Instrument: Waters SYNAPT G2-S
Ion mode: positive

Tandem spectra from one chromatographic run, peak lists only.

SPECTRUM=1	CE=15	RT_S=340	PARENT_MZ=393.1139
# Product m/z	rel. int.
217.0853	100
217.0797	78
393.1121	58
135.0128	51
377.0690	43
272.9542	43
208.2454	42
313.2191	40
387.8018	40
314.3330	39
142.8672	37
157.1124	37
320.3686	37
322.1587	37
321.2808	36
218.0213	35
328.0302	35
135.0556	35
142.9881	35
353.4274	35
356.4354	35
168.8854	34
131.0605	32
215.9092	32
365.2075	32
379.4375	32
167.9898	32
208.1287	32
345.2355	32
144.0285	31
202.0321	31
266.1227	31
386.3589	31
182.0639	29
306.7851	29
347.7741	29
$$$$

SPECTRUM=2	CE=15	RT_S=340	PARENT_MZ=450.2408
# Product m/z	rel. int.
450.2404	100
273.1089	7
341.6752	6
136.9318	5
273.1633	5
365.1613	5
171.8612	5
235.0611	5
190.0502	3
301.1420	3
304.7862	3
151.0413	3
180.9474	3
218.0114	3
278.1083	3
307.1311	3
265.1456	3
329.1791	3
274.1531	3
274.1711	3
274.9306	3
372.1640	3
203.0009	3
386.8360	3
405.1269	3
148.9898	3
159.0653	3
160.9913	3
209.0504	3
258.1162	3
279.0575	3
386.8521	3
157.0676	3
202.9743	3
240.0226	3
273.1512	3
$$$$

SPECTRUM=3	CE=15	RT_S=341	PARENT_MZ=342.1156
# Product m/z	rel. int.
273.1682	100
232.1276	44
278.1183	30
342.1155	23
233.1318	19
145.1066	15
152.0288	15
167.0210	13
226.0319	12
158.0976	10
110.9764	9
173.0539	9
218.1162	9
200.0332	8
142.0766	8
115.0558	8
216.1363	8
267.0743	7
269.1284	7
223.1015	7
161.0924	7
238.1264	7
155.0500	7
259.0070	7
312.1140	7
136.0160	6
214.8244	6
170.0626	6
132.0512	6
218.0308	6
250.1201	6
265.9576	6
286.0958	6
221.0619	6
173.0944	6
201.0014	6
$$$$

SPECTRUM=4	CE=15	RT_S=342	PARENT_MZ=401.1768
# Product m/z	rel. int.
291.0692	100
126.9700	98
322.2030	97
217.0065	88
340.0854	76
310.0437	67
152.0526	62
228.0969	56
201.0050	55
154.9996	53
167.0746	52
215.0750	50
266.0755	48
214.0867	47
170.0712	45
196.0785	45
104.9994	44
123.0460	44
199.1254	44
248.0928	44
304.2749	42
225.0598	41
151.9792	39
210.1324	39
245.0910	39
160.0454	38
288.1290	38
197.0707	38
188.0876	36
199.0760	36
158.1021	36
121.0657	35
166.0679	35
251.9229	35
207.0298	33
118.9716	32
$$$$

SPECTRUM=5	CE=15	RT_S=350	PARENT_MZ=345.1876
# Product m/z	rel. int.
273.1661	100
345.1873	36
161.0975	7
274.1728	7
163.0773	5
225.1266	5
280.8539	5
295.2016	5
115.0403	4
165.1280	4
218.8326	4
292.1232	4
237.1636	4
129.0711	4
164.9600	4
127.0538	3
263.1827	3
151.0807	3
215.0784	3
149.0939	3
151.0724	3
218.8248	3
151.0942	3
120.9725	3
134.0061	3
329.1080	3
115.0550	3
173.0744	3
228.1091	3
283.3449	3
176.0695	2
253.1981	2
112.9254	2
152.0737	2
171.1196	2
190.0887	2
$$$$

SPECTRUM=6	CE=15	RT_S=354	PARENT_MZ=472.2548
# Product m/z	rel. int.
300.1561	100
295.1882	5
297.1665	5
296.1905	3
298.1460	2
297.2040	2
277.1643	2
297.1161	2
297.0764	2
472.2560	1
117.0713	1
267.0580	1
296.1769	1
257.1078	1
138.0561	1
297.1950	1
261.1172	1
273.0835	1
327.1096	1
300.1227	1
305.1815	1
421.2097	1
121.0984	1
295.1450	1
147.0819	1
$$$$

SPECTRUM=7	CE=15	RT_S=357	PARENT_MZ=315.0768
# Product m/z	rel. int.
130.0650	100
227.1214	16
285.1784	13
299.1224	12
119.0848	10
159.1178	9
186.0207	9
156.0901	8
210.0931	7
131.0850	7
257.1916	7
128.0654	6
183.1160	6
163.1097	6
105.0726	6
111.0803	6
119.0464	6
131.0669	6
105.0685	6
165.0905	5
128.0473	5
238.0869	5
271.2117	5
171.0902	5
183.0896	5
172.0781	5
223.1272	5
159.0682	5
171.0789	4
208.0691	4
107.0537	4
197.1345	4
284.7248	4
198.1122	4
109.0650	4
161.0622	4
$$$$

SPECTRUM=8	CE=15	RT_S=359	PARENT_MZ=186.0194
# Product m/z	rel. int.
127.0530	100
128.0622	90
129.0632	42
103.0556	42
105.0672	36
142.0766	33
118.0651	31
145.0999	28
123.0428	26
160.0864	22
116.0589	21
157.0630	21
129.0696	20
143.0898	18
116.0638	18
141.0719	15
143.0746	13
109.9711	12
136.1118	12
$$$$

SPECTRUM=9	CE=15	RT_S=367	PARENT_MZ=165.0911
# Product m/z	rel. int.
152.0614	100
163.0539	96
115.0558	89
127.0554	83
122.9724	60
123.0803	55
110.0683	51
123.1017	47
121.0635	43
139.0533	43
106.1348	40
104.0648	38
107.0462	34
102.0445	32
129.0720	32
120.0807	30
123.0409	30
$$$$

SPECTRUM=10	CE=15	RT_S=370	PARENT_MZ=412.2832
# Product m/z	rel. int.
237.1464	100
235.1300	75
105.0695	71
239.1654	51
119.0857	44
199.0237	37
211.0857	31
135.1155	26
204.1750	26
121.0995	24
311.1433	23
171.1151	22
321.1191	21
113.0962	21
182.0400	21
223.0688	19
133.0977	19
202.0872	19
296.0250	19
393.2199	18
351.8266	18
395.2254	18
121.0631	17
319.2432	17
373.1993	17
211.1255	16
211.1481	16
215.0566	16
324.1237	16
330.1636	16
334.0515	16
352.7758	16
190.0892	15
324.8162	15
349.2390	15
238.1778	15
$$$$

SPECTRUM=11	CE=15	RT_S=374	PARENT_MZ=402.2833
# Product m/z	rel. int.
402.2843	100
321.1100	18
105.0682	11
298.1903	11
299.1234	10
163.0787	10
205.1564	9
269.0866	8
280.0576	8
159.1149	7
207.0714	7
321.1029	7
177.1616	6
110.0592	6
177.0540	6
228.1017	6
301.1327	6
144.1017	6
122.1067	6
247.0587	6
327.1496	6
299.1927	6
300.1354	6
181.1596	5
182.0667	5
113.0961	5
243.1752	5
130.0627	5
121.1013	5
156.8811	5
175.0752	5
181.0427	5
209.1313	5
173.0731	5
387.1362	5
252.8150	5
$$$$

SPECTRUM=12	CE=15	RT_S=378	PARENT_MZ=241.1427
# Product m/z	rel. int.
165.0712	100
119.0851	96
185.0938	78
154.0763	69
170.0725	64
201.0687	60
217.1553	60
214.1304	59
115.0533	54
152.0592	53
109.1029	48
146.0327	48
179.0848	47
201.0606	47
146.0856	40
170.1045	40
178.0636	38
208.1254	38
105.0703	37
117.0688	37
117.9596	37
135.1171	37
226.0975	37
130.0668	36
147.1149	36
168.0759	36
199.0752	36
118.0660	34
186.1061	34
131.0876	33
186.0980	33
224.1039	33
130.0792	32
153.0683	32
195.0793	32
202.0648	32
$$$$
